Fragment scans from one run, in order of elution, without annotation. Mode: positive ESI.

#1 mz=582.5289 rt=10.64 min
#Ion m/z;Relative
177.087;13
195.143;21
207.098;12
223.063;9
227.142;10
243.104;13
274.218;13
276.270;12
296.301;19
310.313;9
312.310;11
313.081;11
313.322;12
347.296;100
347.335;9
348.302;21
357.211;10
359.298;11
371.295;9
373.303;23
387.331;10
399.333;12
400.201;9
411.365;37
413.343;10
415.376;10
423.012;17
428.391;15
439.363;17
470.477;9
485.447;10
494.298;9
504.361;13
535.425;12
563.461;9
580.579;10

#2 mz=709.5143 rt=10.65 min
#Ion m/z;Relative
206.117;5
271.108;5
278.214;4
327.081;13
339.163;4
373.085;9
378.272;5
405.354;4
429.350;4
439.205;13
440.208;5
453.221;20
482.281;5
523.474;26
524.479;9
537.489;18
538.492;7
539.502;6
550.401;5
551.326;7
551.425;4
565.348;47
566.352;11
579.362;20
579.406;5
591.483;4
594.397;6
595.410;10
595.472;5
606.460;4
691.489;100
692.489;41
693.493;12
694.499;6
706.524;30
707.531;19

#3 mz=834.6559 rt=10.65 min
#Ion m/z;Relative
213.125;4
235.209;5
237.114;3
295.194;3
297.113;3
309.277;7
310.289;13
334.169;4
344.151;4
360.141;3
367.342;3
388.227;3
435.288;3
449.308;4
462.322;3
465.382;3
504.341;3
518.296;6
519.372;3
531.044;5
535.216;3
537.343;3
565.457;3
566.355;3
580.212;3
607.430;3
653.511;3
693.484;3
725.511;3
752.365;3
761.617;7
762.618;4
799.551;3
815.619;3
832.579;4
834.656;100

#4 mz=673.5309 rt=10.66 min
#Ion m/z;Relative
177.090;92
178.092;12
193.122;41
210.156;3
219.150;3
222.161;3
246.158;4
265.181;69
266.183;13
281.212;9
313.259;5
337.240;100
337.315;3
338.239;15
338.284;4
339.234;5
353.270;8
356.251;5
425.333;17
426.327;7
497.391;21
498.396;5
575.517;4
615.494;5
615.524;4
670.522;8
671.483;4
673.534;4

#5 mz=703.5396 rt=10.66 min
#Ion m/z;Relative
175.080;22
177.088;77
193.121;31
197.131;18
206.212;21
243.210;22
265.179;100
266.189;29
268.990;25
273.191;22
283.197;24
299.083;25
318.219;25
325.295;23
337.237;72
355.077;24
357.076;39
359.033;25
408.234;23
417.192;19
425.315;32
446.392;19
453.254;22
464.264;27
492.331;33
493.338;19
502.103;19
550.419;43
594.409;29
595.432;32
620.382;21
648.540;20
687.582;19
691.503;18
701.550;24
703.548;44

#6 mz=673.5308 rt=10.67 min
#Ion m/z;Relative
177.091;100
178.093;10
193.121;47
194.121;6
195.109;3
209.153;4
224.035;3
235.166;4
265.182;44
266.182;12
273.189;6
281.210;5
291.165;3
317.260;4
320.268;3
337.197;4
337.241;78
337.288;3
338.243;24
353.275;5
354.274;4
355.252;9
371.251;4
391.204;4
419.479;4
425.324;10
425.362;4
426.338;5
497.385;17
498.390;10
542.498;4
558.370;3
615.510;3
633.503;3
670.500;6
671.542;4

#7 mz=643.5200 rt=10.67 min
#Ion m/z;Relative
177.091;100
177.151;11
178.092;4
193.121;82
201.030;8
206.099;4
207.134;3
224.148;4
231.218;3
240.126;5
254.111;4
263.166;6
265.180;5
266.182;4
268.187;4
275.180;4
309.221;4
315.081;4
337.240;95
338.241;21
347.222;4
353.266;13
354.296;4
355.241;4
362.339;6
364.356;3
365.199;16
366.195;5
405.351;4
411.363;4
431.235;3
436.233;3
497.388;31
498.384;8
577.435;3
641.359;3

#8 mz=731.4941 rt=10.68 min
#Ion m/z;Relative
195.007;100
228.085;13
236.130;15
241.115;11
257.192;15
258.192;13
279.140;12
291.127;11
295.077;11
299.281;12
313.274;12
327.233;10
329.247;20
349.209;15
404.388;10
407.241;10
407.310;10
431.401;11
458.375;10
460.968;16
481.963;10
534.967;12
535.472;12
537.485;20
537.526;10
538.489;30
539.494;10
540.509;14
559.472;20
566.530;13
608.588;11
615.485;10
615.522;15
729.494;16
729.555;17
731.502;11

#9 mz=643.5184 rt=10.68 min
#Ion m/z;Relative
177.091;100
178.092;7
193.123;69
209.155;4
217.119;3
265.178;6
337.239;79
338.241;13
353.273;16
355.248;4
362.353;3
365.191;3
409.297;3
497.387;31
498.398;12
641.501;4

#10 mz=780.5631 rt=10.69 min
#Ion m/z;Relative
184.077;100
211.101;13
219.106;11
223.084;12
233.232;13
297.083;12
303.134;13
309.215;12
347.174;11
355.087;14
356.066;12
360.034;13
366.279;14
368.254;14
389.146;12
443.239;11
463.349;16
497.197;14
497.312;12
518.335;14
521.311;17
522.321;11
523.483;12
540.285;15
549.491;35
550.491;22
553.239;13
554.011;21
575.445;23
576.500;15
578.252;16
617.371;13
777.465;17
777.558;97
778.565;55
778.691;16

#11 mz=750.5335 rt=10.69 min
#Ion m/z;Relative
234.227;5
253.077;4
259.186;5
297.274;5
303.155;4
312.232;4
327.081;6
327.105;7
362.237;4
381.382;4
391.316;4
406.299;5
408.318;4
439.169;4
439.209;7
439.381;5
444.308;7
453.223;8
497.361;4
540.391;10
551.345;4
561.494;5
565.350;45
566.352;17
572.537;5
574.378;5
579.370;20
580.378;6
589.454;5
592.318;4
688.508;4
691.496;100
692.500;43
693.495;16
694.479;4
747.547;10

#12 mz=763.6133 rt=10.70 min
#Ion m/z;Relative
219.187;7
224.101;5
242.161;7
262.265;5
283.262;4
289.144;5
305.096;8
337.149;5
361.316;6
380.219;6
383.137;4
392.250;4
407.373;5
423.368;6
427.327;4
465.356;6
517.245;6
521.367;6
533.510;4
537.509;6
547.460;4
577.335;5
579.368;4
599.509;5
601.520;5
606.432;5
622.510;4
693.489;4
703.492;6
704.488;6
705.519;10
761.525;10
761.568;5
761.618;9
761.993;5
763.611;100

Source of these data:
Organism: Trachymyrmex septentrionalis fungus garden
Instrument: maXis
Extract: dichloromethane/methanol
Method: C18 reversed phase, ESI, maXis Q-TOF
Material: fungus garden
Data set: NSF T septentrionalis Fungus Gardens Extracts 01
